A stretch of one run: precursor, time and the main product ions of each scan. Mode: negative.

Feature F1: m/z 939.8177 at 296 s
156.9888	34
156.9994	25
254.9668	25
352.9443	100
450.9216	88
547.9163	58
548.8936	42
588.8154	34
645.9004	95
743.8552	42

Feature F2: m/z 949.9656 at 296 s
156.9870	58
254.9624	29
352.9443	100
354.9322	58
450.9216	72
452.9110	77
588.8222	58
653.8310	43
655.8302	58
753.7910	43

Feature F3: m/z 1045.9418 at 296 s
156.9958	38
352.9469	47
354.9402	28
450.9216	100
548.9001	52
646.8685	47
691.9164	28
751.7900	38
751.8247	38
849.7957	38

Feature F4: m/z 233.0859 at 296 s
147.0696	100

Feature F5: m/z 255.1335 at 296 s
59.0142	100

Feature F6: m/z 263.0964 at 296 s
59.0153	23
147.0662	100

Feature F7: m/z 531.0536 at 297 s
107.0514	4
116.0701	4
124.0083	4
163.0336	6
180.0631	100
214.0469	4
218.0204	91
315.9871	6
335.1086	8
373.0341	4

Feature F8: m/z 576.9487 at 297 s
124.0067	10
180.0669	39
218.0204	100
219.0278	20
278.9195	10
283.0248	10
315.9945	29
335.0881	10
335.1035	20
381.0007	49

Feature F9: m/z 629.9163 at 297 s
59.0120	6
141.0174	100
156.9870	32
218.0225	13
238.9922	32
317.0045	13
335.9760	13
336.9632	19
374.0497	13
374.0661	19

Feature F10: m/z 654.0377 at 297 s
59.0120	7
124.0098	7
141.0140	7
156.9941	100
221.9845	11
238.9900	11
300.0233	51
315.9970	11
357.9219	11
398.0047	18

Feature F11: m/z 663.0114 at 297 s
116.0686	21
116.0732	14
156.9941	28
214.0469	100
254.9646	14
271.0833	14
271.1042	57
300.0306	21
368.8097	14
368.8367	21

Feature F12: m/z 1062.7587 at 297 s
572.8688	29
670.8306	61
708.9070	29
708.9295	29
768.7635	29
768.7947	100
806.8951	38
866.8012	59
866.8881	29
866.9501	29

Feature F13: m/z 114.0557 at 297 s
114.0535	100

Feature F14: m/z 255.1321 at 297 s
59.0142	100

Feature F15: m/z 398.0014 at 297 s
59.0121	100
72.0126	8
106.0449	4
107.0500	8
116.0641	8
116.0747	12
180.0707	8
202.0259	8
202.0478	96
218.0288	87

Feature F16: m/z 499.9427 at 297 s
59.0121	15
116.0641	15
124.0068	100
141.0191	29
148.0392	15
202.0478	77
206.0077	58
218.0226	58
221.9804	29
304.0381	29

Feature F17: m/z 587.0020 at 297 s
114.0550	50
124.0099	50
156.9906	50
196.0551	50
211.0010	75
293.0140	50
294.0323	50
345.0669	100
347.0587	50
445.0421	50

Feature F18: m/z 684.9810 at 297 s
156.9871	50
196.0551	50
210.9928	50
211.0051	50
212.0309	50
293.0020	50
336.9763	50
345.0460	50
345.0695	50
347.0587	100

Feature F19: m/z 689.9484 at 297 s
141.0225	35
156.9889	86
198.0749	100
199.0848	35
214.0449	69
238.9923	35
296.0525	69
352.0132	35
392.8915	35
433.9662	52

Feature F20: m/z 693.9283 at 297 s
198.0769	100
214.0490	50
218.0185	50
300.0113	50
302.0226	75
355.9788	50
397.9937	100
399.9949	75
453.9794	50
475.0193	50

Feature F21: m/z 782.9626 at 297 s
156.9906	67
196.0570	67
210.9989	67
300.0308	100
428.9403	100
445.0362	100
487.0226	67
488.9596	67
587.0134	67
753.3786	67

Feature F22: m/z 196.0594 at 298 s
59.0175	4
68.0549	3
114.0580	100

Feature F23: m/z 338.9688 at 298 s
59.0142	100
141.0175	32

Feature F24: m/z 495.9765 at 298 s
59.0142	4
141.0175	100
156.9924	10
198.0749	9
202.0498	22
218.0247	22
300.0186	25

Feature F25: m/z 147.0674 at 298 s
104.0244	100
133.0651	100

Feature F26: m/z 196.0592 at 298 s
59.0153	5
68.0525	4
114.0550	100

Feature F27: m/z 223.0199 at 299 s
59.0142	100

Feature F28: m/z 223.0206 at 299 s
59.0142	100

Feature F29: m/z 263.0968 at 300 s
59.0163	4
147.0695	100

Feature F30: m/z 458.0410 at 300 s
59.0141	13
114.0549	52
116.0746	10
141.0190	43
196.0607	100
197.0595	3
198.0766	14

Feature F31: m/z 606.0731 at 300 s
59.0131	4
114.0579	3
141.0173	76
196.0607	100
223.0218	29
278.0611	28
284.0515	4
305.0235	20
360.0595	26
366.0487	5

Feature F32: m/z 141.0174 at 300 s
59.0163	100

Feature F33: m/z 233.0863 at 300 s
59.0141	100
147.0678	16

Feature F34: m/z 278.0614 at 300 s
59.0141	10
114.0564	100

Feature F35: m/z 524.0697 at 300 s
59.0131	4
114.0549	25
141.0173	44
196.0587	100
223.0197	4
278.0611	8

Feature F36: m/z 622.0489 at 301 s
114.0549	5
141.0173	46
196.0587	100
223.0239	16
278.0611	28
305.0210	15
360.0648	35
442.0645	6

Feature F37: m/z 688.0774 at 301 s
141.0156	81
196.0587	95
223.0197	36
278.0611	41
305.0235	64
360.0622	100
366.0514	5
387.0224	23
442.0675	42
448.0554	5

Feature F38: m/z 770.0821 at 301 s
141.0173	38
196.0607	28
223.0176	38
278.0634	29
305.0235	80
360.0622	79
387.0252	60
442.0645	100
469.0322	11
524.0720	34

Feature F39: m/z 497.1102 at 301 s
59.0195	4
114.0579	70
141.0223	11
196.0627	100
197.0694	4
251.1043	69
252.1051	5

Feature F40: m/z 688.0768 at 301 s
114.0549	3
141.0173	90
196.0587	94
223.0176	52
278.0611	49
305.0210	84
360.0622	100
387.0197	24
442.0645	47
524.0624	3

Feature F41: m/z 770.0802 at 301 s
141.0156	30
196.0587	31
223.0197	30
278.0611	31
305.0210	70
360.0622	78
387.0252	54
442.0645	100
469.0261	12
524.0656	28

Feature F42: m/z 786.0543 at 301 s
141.0173	33
196.0568	35
223.0197	29
278.0587	40
305.0210	62
360.0595	100
387.0224	49
442.0586	97
469.0231	13
524.0656	53

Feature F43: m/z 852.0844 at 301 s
141.0173	20
196.0587	14
223.0176	13
305.0259	70
360.0622	65
387.0224	68
442.0616	100
469.0352	37
524.0688	85
606.0661	39

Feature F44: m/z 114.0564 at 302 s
68.0501	50
86.0296	100
112.0395	50

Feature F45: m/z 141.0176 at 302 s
59.0141	100

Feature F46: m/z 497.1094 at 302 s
59.0141	68
114.0579	69
141.0173	16
196.0587	100
251.0999	61
333.0999	4

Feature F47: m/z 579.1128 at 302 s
114.0564	17
141.0173	17
196.0587	100
251.0999	47
278.0634	10
333.1025	6

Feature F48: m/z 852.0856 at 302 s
141.0206	15
196.0587	14
223.0176	13
305.0186	58
360.0648	65
387.0252	57
442.0645	90
469.0261	30
524.0688	100
606.0696	39

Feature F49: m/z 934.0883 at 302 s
305.0284	33
360.0648	17
387.0224	81
442.0675	58
469.0261	60
524.0720	62
551.0317	44
606.0696	100
688.0810	47
770.0648	18

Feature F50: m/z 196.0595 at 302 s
59.0151	5
114.0577	100

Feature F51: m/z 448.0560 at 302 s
114.0562	100
201.0219	3
202.0492	91
284.0486	59

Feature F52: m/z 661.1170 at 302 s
141.0170	34
196.0584	100
202.0472	12
223.0173	15
251.1039	63
278.0653	46
305.0156	10
333.1045	23
360.0616	29
415.0983	32

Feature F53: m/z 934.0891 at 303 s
305.0205	28
360.0642	19
387.0218	53
442.0697	68
469.0284	34
524.0743	73
551.0341	32
606.0754	100
688.0724	51
770.0830	23

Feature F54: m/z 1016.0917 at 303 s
305.0205	20
387.0245	35
469.0223	61
524.0647	48
551.0308	43
606.0720	51
633.0397	46
688.0724	100
770.0791	40
852.0727	26

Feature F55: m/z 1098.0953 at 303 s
387.0273	21
469.0253	24
551.0209	35
606.0685	36
633.0291	47
688.0724	48
715.0279	47
770.0830	100
852.0809	43
934.0603	30

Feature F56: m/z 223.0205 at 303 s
59.0184	100

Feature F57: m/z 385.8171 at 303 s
59.0140	65
141.0187	100

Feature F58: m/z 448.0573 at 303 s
59.0130	4
141.0154	100
202.0273	6
202.0492	99
284.0510	76

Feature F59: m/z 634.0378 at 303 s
141.0154	100
142.0217	31
223.0215	33
224.0235	28
305.0205	55
306.0226	45
387.0273	7
388.0258	12

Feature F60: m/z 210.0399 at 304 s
45.9974	3
114.0532	3
128.0398	100

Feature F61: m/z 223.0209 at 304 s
59.0162	100

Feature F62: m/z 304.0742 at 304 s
59.0141	100
141.0171	15

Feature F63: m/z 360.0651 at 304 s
59.0151	11
114.0577	100
141.0188	7
196.0585	14

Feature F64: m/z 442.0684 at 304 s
59.0141	9
114.0562	60
141.0154	27
196.0605	100

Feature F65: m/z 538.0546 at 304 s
127.9984	5
128.0366	43
141.0171	66
210.0402	100
211.0004	4
223.0173	13
232.0161	16
292.0399	5
314.0212	25

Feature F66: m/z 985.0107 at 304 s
410.9919	5
469.0194	7
492.9840	10
551.0376	6
574.9985	26
656.9881	62
738.9908	100
739.9958	4
821.0045	63
903.0039	21

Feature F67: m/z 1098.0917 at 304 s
469.0285	15
524.0745	14
551.0277	25
606.0584	33
633.0399	23
688.0728	34
715.0244	17
770.0833	100
852.0812	53
934.0864	37

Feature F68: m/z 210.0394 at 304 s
84.0495	4
128.0382	100

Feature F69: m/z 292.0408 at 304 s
128.0366	100

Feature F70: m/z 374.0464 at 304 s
128.0350	100
210.0361	5

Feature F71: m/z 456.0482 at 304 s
128.0350	100
141.0137	6
210.0402	77
232.0204	15

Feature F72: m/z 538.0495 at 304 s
114.0562	6
128.0350	39
141.0154	14
196.0585	25
210.0361	100
211.0025	3
232.0204	17
292.0447	6
314.0237	25

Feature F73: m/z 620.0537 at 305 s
128.0350	10
141.0171	13
196.0546	16
210.0361	100
232.0183	9
278.0607	5
292.0399	21
314.0212	61
374.0463	11
396.0301	20

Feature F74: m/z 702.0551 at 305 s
210.0381	100
292.0399	43
305.0182	14
314.0163	88
328.9885	14
374.0408	53
396.0273	95
456.0404	25
478.0210	83
560.0326	21

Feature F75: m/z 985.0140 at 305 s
210.0381	17
292.0423	9
314.0187	13
478.0210	11
492.9840	9
574.9918	26
656.9917	79
739.0023	100
820.9924	63
902.9996	24

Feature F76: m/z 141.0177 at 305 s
59.0173	100

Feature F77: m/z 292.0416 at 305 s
59.0141	11
128.0350	100

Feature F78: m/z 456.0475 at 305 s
128.0350	100
210.0361	69
232.0182	15

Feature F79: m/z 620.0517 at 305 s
128.0366	10
141.0171	66
210.0381	100
223.0215	18
232.0225	7
292.0399	19
305.0181	12
314.0212	55
374.0435	9
396.0244	18

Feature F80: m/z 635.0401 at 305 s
141.0171	100
142.0217	23
143.0215	29
210.0401	41
223.0173	40
225.0237	26
305.0230	47
306.0300	20
307.0288	46
314.0212	18

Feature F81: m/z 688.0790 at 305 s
141.0171	84
196.0565	88
223.0173	29
278.0606	43
279.0573	6
305.0205	58
307.0288	17
360.0643	100
387.0190	11
442.0668	43

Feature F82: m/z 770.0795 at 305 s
141.0187	28
196.0565	9
223.0215	32
278.0583	10
305.0205	100
360.0643	26
387.0190	57
442.0580	23
469.0223	8
524.0616	11

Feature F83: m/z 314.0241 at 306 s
150.0234	100
168.0245	4
232.0268	7

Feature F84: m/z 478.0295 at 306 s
150.0166	15
232.0204	100
314.0237	19

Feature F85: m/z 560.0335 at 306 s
150.0217	6
232.0182	100
314.0187	86
315.0229	3
396.0188	6

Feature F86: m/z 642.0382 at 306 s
141.0171	70
223.0194	37
232.0161	20
305.0205	52
314.0212	100
387.0301	10
396.0216	35
478.0240	8

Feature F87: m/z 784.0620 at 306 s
223.0194	19
292.0399	20
305.0230	62
314.0212	23
374.0381	25
387.0246	42
396.0244	62
456.0433	27
478.0271	100
560.0258	77

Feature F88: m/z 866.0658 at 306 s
305.0230	61
374.0435	23
387.0273	56
396.0300	18
456.0433	18
469.0284	26
478.0271	93
560.0292	98
642.0337	100
724.0363	20

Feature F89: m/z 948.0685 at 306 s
305.0279	23
387.0218	44
456.0433	17
469.0254	34
478.0271	29
551.0309	26
560.0258	96
642.0302	94
724.0325	100
806.0434	25

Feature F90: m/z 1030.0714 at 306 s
478.0302	11
538.0530	4
560.0358	23
642.0302	64
702.0458	4
724.0363	54
806.0394	100
807.0450	4
888.0427	31
970.0356	14

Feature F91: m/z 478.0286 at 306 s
150.0183	13
232.0226	100
314.0238	18

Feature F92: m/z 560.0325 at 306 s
150.0166	4
232.0183	73
314.0213	100
315.0231	3
396.0190	6

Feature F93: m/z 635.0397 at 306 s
141.0171	100
142.0217	18
143.0182	26
223.0216	34
224.0216	14
225.0217	20
232.0226	22
305.0207	44
307.0240	49
314.0163	15

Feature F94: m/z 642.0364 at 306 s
141.0188	8
232.0183	20
305.0280	3
307.0289	4
314.0213	100
396.0246	33
478.0273	6

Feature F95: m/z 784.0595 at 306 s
210.0402	20
292.0424	20
305.0182	7
314.0238	42
374.0410	28
396.0218	79
456.0405	28
478.0242	100
560.0328	75
642.0305	18

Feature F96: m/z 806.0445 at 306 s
141.0171	15
223.0174	18
305.0231	61
314.0213	35
387.0247	61
396.0246	53
469.0165	24
478.0273	100
560.0294	72
642.0233	16

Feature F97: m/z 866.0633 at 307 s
210.0382	5
314.0213	10
374.0437	14
396.0190	21
456.0465	12
478.0304	82
538.0500	12
560.0261	100
642.0305	92
724.0328	18

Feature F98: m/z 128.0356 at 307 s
45.9965	100
52.0197	33
59.0152	33
82.0278	67

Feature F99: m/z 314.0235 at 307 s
128.0334	21
150.0183	100
232.0247	6

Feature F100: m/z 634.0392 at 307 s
59.0141	3
141.0155	100
142.0201	28
223.0216	37
224.0237	21
305.0207	48
306.0252	47
387.0220	8
388.0261	10

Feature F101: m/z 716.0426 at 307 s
141.0171	60
142.0217	14
223.0174	41
224.0258	17
305.0231	100
306.0228	70
387.0247	44
388.0316	47
469.0165	4
470.0304	7

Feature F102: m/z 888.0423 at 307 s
141.0171	42
223.0174	34
305.0182	61
306.0277	41
387.0192	24
388.0233	33
396.0218	34
478.0211	65
560.0228	100
642.0340	69

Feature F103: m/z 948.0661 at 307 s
396.0274	9
456.0435	10
478.0211	19
560.0261	84
620.0479	7
642.0340	78
724.0291	100
725.0389	6
806.0438	22
888.0432	6

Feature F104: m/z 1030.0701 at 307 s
305.0182	15
387.0247	25
469.0226	52
551.0246	34
560.0294	19
633.0401	33
642.0305	66
724.0328	46
806.0398	100
888.0389	27

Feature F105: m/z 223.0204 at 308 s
59.0185	100

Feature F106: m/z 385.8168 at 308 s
59.0142	100
141.0190	58

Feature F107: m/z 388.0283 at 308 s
59.0142	70
60.0179	13
141.0173	100
142.0202	56

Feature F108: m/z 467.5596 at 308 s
59.0142	11
60.0201	4
141.0173	100
142.0202	70

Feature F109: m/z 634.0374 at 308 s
59.0142	4
141.0173	100
142.0219	27
223.0198	36
224.0239	18
305.0211	46
306.0256	41
387.0280	8
388.0293	11

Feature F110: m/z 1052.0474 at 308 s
410.9811	9
478.0248	9
492.9848	12
560.0168	28
574.9893	10
642.0348	50
724.0262	100
738.9919	9
806.0368	78
888.0400	41

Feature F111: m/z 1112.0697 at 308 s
560.0235	11
642.0348	21
724.0299	50
738.9919	7
784.0483	5
806.0488	40
888.0443	100
889.0411	5
970.0416	33
1052.0330	28

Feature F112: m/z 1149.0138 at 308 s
387.0225	26
469.0232	31
633.0303	77
715.0292	57
738.9919	33
797.0343	84
820.9937	88
903.0095	100
984.9916	96
1067.0165	35

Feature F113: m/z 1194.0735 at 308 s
642.0312	6
715.0217	6
724.0262	11
797.0264	6
797.0502	5
806.0328	35
888.0359	21
970.0372	100
1052.0466	24
1134.0402	29

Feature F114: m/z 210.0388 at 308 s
128.0384	100

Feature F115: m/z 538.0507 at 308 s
128.0336	35
141.0173	4
210.0405	100
232.0186	14
292.0403	4
314.0217	20

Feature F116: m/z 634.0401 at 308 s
59.0152	3
141.0173	100
142.0219	28
210.0364	4
223.0219	40
224.0239	21
305.0211	52
306.0280	50
387.0225	7
388.0266	11

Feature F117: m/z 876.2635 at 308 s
141.0173	100
142.0202	21
223.0219	34
224.0260	23
305.0235	35
306.0231	43
307.0269	6
387.0142	5
388.0238	9

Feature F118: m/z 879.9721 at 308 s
223.0219	20
305.0211	54
306.0256	18
387.0280	100
388.0321	60
469.0262	51
470.0279	57
551.0352	35
552.0317	50
634.0418	26

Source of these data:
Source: Homo sapiens
Acquired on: ABI Sciex 6600 TripleTOF
Study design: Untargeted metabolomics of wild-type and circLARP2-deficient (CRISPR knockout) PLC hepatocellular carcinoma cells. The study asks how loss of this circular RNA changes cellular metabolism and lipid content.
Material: Cultured cells
Genotype: circLARP2 knockout
Strain: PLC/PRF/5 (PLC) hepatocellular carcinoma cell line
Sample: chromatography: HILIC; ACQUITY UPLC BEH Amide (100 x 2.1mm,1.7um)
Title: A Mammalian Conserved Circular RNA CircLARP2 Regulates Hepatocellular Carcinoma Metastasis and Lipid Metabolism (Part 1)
